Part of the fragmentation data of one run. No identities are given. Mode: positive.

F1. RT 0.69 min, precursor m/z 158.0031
78.9973 16
84.9599 14
97.0077 48
102.9704 4
106.9920 76
125.0026 100
158.0029 3

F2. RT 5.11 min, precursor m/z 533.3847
89.0599 14
118.0354 4
133.0857 5
176.0941 4
244.7442 4
339.1575 7
363.3106 62
370.0056 5
371.1624 11
408.3692 100

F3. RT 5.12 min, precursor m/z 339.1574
80.9480 4
82.9449 4
142.9387 87
339.1578 100

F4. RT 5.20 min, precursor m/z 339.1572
86.9973 2
109.1009 3
142.9387 78
200.8582 3
239.0422 3
253.9556 3
284.9308 3
322.1316 4
339.1575 100

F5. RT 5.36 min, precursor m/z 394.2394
91.8885 5
156.0323 11
185.0345 6
195.1230 11
349.1814 100
359.1492 9

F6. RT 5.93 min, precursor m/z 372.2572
81.0702 62
95.0859 65
97.1017 50
109.1013 76
135.1179 39
219.2107 38
245.2250 86
263.2386 65
280.2649 100
372.2604 47

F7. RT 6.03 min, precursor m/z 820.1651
91.0574 86
167.0553 30
223.0642 45
225.0430 39
285.0102 52
299.0622 100
355.0706 88
415.0391 27
418.9953 90
489.0553 44

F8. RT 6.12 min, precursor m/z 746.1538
91.0575 46
149.0459 17
167.0562 19
223.0640 78
225.0429 79
299.0621 100
344.9766 44
415.0374 52
418.9951 89
489.0565 73

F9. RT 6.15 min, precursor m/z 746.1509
91.0575 35
167.0550 13
223.0638 50
225.0428 50
297.0832 15
299.0622 100
344.9769 28
415.0378 43
418.9957 57
489.0563 48

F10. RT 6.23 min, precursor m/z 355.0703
78.8696 3
91.0575 100
91.8896 8
266.9998 5
268.9786 19
285.0101 90
303.0198 18
355.0702 84

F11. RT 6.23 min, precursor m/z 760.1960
91.0574 50
154.1226 14
223.0640 47
225.0431 41
285.0100 53
299.0620 84
355.0703 100
359.0303 19
371.1024 26
429.0898 16

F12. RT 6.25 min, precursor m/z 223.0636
95.0604 12
136.0873 18
140.9615 10
149.0233 25
177.1139 27
201.0995 11
207.0323 12
223.0635 100

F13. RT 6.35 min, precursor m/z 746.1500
91.0575 53
223.0639 46
225.0435 49
299.0622 100
344.9770 63
355.0716 20
359.0294 17
415.0376 99
418.9965 48
489.0554 33

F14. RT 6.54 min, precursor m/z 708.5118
327.0774 12
383.1413 37
439.2038 64
495.2667 100
551.3296 45
607.3920 55
663.4543 47

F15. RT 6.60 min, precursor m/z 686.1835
91.0575 37
223.0640 52
225.0433 45
285.0100 31
299.0622 100
355.0705 99
359.0291 18
371.1013 16
373.0812 14
429.0898 18

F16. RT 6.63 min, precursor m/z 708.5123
327.0782 8
383.1412 28
439.2037 54
495.2664 100
551.3291 57
607.3921 65
663.4547 57

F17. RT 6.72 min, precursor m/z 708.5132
327.0786 8
383.1409 21
439.2036 48
495.2664 100
551.3289 50
607.3915 52
663.4540 46

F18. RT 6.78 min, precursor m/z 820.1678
91.0574 57
167.0553 29
223.0636 34
225.0434 41
299.0622 100
344.9752 21
355.0713 25
415.0375 19
418.9952 74
489.0565 33

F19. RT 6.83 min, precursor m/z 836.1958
91.0575 90
167.0554 45
223.0641 52
225.0433 43
285.0100 36
299.0621 100
355.0707 79
359.0284 57
418.9958 22
429.0883 46

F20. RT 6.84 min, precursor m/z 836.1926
91.0575 95
167.0560 36
223.0643 59
225.0430 61
285.0103 41
299.0622 100
344.9765 26
355.0703 96
359.0284 76
429.0896 48

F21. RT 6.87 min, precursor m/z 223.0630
91.8887 88
110.0711 36
111.0920 34
112.0870 65
114.1033 33
136.0873 61
149.0235 65
151.0985 34
177.1136 100
223.0635 46

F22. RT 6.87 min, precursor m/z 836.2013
91.0575 83
149.0453 21
167.0554 34
223.0642 44
225.0431 42
285.0103 42
299.0621 70
355.0704 100
359.0284 51
429.0880 33

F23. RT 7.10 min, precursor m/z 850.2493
91.0575 80
167.0556 27
223.0640 19
225.0441 21
285.0100 71
299.0621 88
355.0703 100
359.0286 65
371.1026 25
429.0890 26

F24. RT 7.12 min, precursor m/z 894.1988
91.0574 90
149.0449 27
167.0556 46
225.0435 25
285.0095 34
299.0621 100
355.0704 56
359.0277 52
415.0367 20
418.9955 38

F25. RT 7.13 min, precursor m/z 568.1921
91.0574 37
167.0556 18
223.0638 30
225.0429 18
237.0795 79
285.0099 29
299.0620 100
355.0703 68
359.0285 14
371.1014 26

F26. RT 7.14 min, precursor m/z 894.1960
91.0575 91
149.0449 32
167.0557 56
223.0647 25
285.0093 32
299.0623 100
301.0602 22
355.0702 63
359.0289 59
418.9953 37

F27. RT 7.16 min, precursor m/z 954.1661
91.0575 98
149.0449 30
167.0558 62
225.0435 23
299.0620 49
344.9759 30
359.0305 26
415.0360 26
418.9963 100
489.0576 37

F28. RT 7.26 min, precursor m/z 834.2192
91.0574 100
167.0555 21
223.0632 26
225.0429 39
268.9789 16
285.0100 72
299.0620 81
355.0703 99
359.0289 67
371.1026 20

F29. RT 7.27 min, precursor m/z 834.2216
91.0575 100
167.0553 19
223.0637 24
225.0432 35
285.0098 81
299.0621 80
355.0703 100
359.0292 90
371.1007 19
429.0889 24

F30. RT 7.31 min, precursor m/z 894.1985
91.0575 100
149.0448 21
167.0558 45
285.0101 35
299.0623 76
300.0630 18
344.9776 24
355.0709 67
359.0287 51
418.9944 42

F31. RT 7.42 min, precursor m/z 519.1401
91.0575 24
149.0450 20
167.0557 38
239.0954 8
281.0510 12
283.0311 14
299.0621 100
344.9769 23
359.0285 8
415.0371 10

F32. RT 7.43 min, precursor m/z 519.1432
91.0575 22
149.0452 20
167.0557 35
239.0950 9
281.0510 10
283.0306 9
299.0622 100
344.9771 23
359.0288 9
415.0380 11

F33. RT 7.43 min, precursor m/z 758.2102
91.0575 38
149.0452 15
167.0557 32
225.0435 17
239.0947 27
299.0622 100
344.9769 13
355.0699 17
359.0293 39
415.0393 12

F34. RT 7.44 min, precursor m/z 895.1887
91.0575 100
149.0447 32
167.0555 46
299.0622 27
344.9774 35
345.9768 18
359.0288 24
415.0384 26
418.9959 57
419.9961 40

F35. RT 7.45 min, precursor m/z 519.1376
91.0575 22
149.0452 20
167.0556 39
239.0952 8
281.0512 11
283.0308 12
299.0621 100
344.9770 23
359.0287 9
415.0372 11

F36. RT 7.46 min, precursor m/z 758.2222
91.0574 36
149.0448 17
167.0557 30
225.0432 20
239.0955 25
299.0622 100
344.9771 18
355.0708 17
359.0290 40
415.0389 16

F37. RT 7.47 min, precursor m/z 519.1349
91.0575 21
149.0451 19
167.0557 33
239.0950 8
281.0509 12
283.0307 10
299.0622 100
344.9769 20
359.0288 9
415.0373 11

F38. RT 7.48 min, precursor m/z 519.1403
91.0575 21
149.0450 18
167.0557 34
239.0951 8
281.0511 11
283.0306 10
299.0621 100
344.9770 22
359.0300 9
415.0375 10

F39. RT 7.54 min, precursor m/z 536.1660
91.0575 16
149.0450 19
167.0556 31
239.0952 8
281.0511 12
283.0308 7
299.0621 100
344.9769 18
359.0289 9
415.0371 13

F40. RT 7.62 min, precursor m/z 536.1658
91.0575 13
149.0450 17
167.0556 28
239.0952 9
281.0512 10
283.0309 7
299.0620 100
344.9768 17
359.0291 10
415.0370 13

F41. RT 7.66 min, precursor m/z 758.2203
91.0575 40
149.0452 17
167.0553 33
225.0437 17
239.0963 20
299.0619 100
344.9768 17
355.0708 16
359.0284 33
415.0358 15

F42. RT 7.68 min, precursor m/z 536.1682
91.0574 15
149.0450 15
167.0556 26
239.0950 8
281.0512 12
283.0308 6
299.0621 100
344.9772 18
359.0290 9
415.0372 15

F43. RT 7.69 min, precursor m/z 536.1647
91.0575 15
149.0450 17
167.0557 27
239.0952 7
281.0514 12
299.0621 100
344.9768 16
359.0293 9
415.0376 14
503.1076 6

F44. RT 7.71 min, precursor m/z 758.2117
91.0572 48
149.0453 21
167.0557 38
225.0427 22
239.0960 28
299.0623 100
344.9759 27
355.0704 18
359.0288 46
415.0377 20

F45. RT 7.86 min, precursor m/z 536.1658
91.0575 15
149.0452 17
167.0558 28
239.0958 9
281.0517 14
283.0311 5
299.0622 100
344.9770 17
359.0297 9
415.0364 19

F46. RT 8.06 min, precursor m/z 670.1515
91.0575 94
149.0450 26
167.0557 67
221.0842 13
239.0954 61
299.0620 100
344.9769 49
415.0374 52
460.9519 24
478.9614 14

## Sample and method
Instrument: Q Exactive
Study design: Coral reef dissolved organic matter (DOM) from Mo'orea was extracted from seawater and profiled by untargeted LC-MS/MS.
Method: Q Exactive LC-MS/MS, PPL extract
Run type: blank
Study: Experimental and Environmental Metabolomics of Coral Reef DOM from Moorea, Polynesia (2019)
